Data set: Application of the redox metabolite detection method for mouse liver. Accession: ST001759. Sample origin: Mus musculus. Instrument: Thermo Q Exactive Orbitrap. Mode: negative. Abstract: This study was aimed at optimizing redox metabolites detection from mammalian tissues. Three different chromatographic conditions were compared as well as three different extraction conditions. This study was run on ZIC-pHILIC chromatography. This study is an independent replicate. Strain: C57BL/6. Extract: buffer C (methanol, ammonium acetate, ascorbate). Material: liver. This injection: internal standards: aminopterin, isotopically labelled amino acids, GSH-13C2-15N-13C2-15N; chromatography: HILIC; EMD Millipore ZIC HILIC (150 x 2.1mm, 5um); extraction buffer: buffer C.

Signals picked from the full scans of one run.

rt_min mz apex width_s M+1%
19.88 693.765 5.7e4 13 -
19.88 852.716 4.2e4 21 -
19.88 905.696 3.6e4 14 -
19.88 470.838 2.8e4 11 -
19.88 664.783 2.5e4 5 -
19.91 746.747 5.2e4 9 -
19.91 885.699 4.4e4 8 -
19.91 832.716 3.2e4 9 -
19.91 220.147 3.1e4 5 -
19.91 336.901 2.9e4 16 -
19.91 199.098 2.8e4 6 -
19.93 726.751 6.7e4 11 -
19.93 640.781 6.7e4 12 -
19.93 799.730 5.7e4 11 -
19.93 620.786 5.4e4 9 -
19.93 779.735 4.7e4 9 -
19.93 101.981 4.1e4 54 -
19.93 403.875 3.3e4 4 -
19.93 587.798 2.5e4 8 -
19.93 86.025 2.2e4 9 -
19.93 146.966 2.2e4 18 -
19.93 207.953 2.1e4 15 -
19.95 673.769 6.6e4 9 -
19.96 840.705 1.1e5 9 -
19.96 946.671 6.2e4 11 -
19.96 648.769 4.1e4 6 40
19.96 461.837 2.9e4 13 -
19.96 118.918 2.2e4 15 -
19.96 394.868 2.1e4 5 -
19.96 114.020 2.1e4 23 -
19.98 355.873 1.2e5 10 11
19.98 375.869 1.1e5 8 -
19.98 734.738 9.1e4 9 -
19.98 567.802 4.7e4 12 -
19.98 425.843 3.4e4 5 -
19.98 668.765 3.3e4 9 -
19.98 681.756 3.1e4 8 -
19.98 352.865 2.9e4 8 -
19.98 130.051 2.3e4 47 -
19.98 531.806 2.2e4 9 -
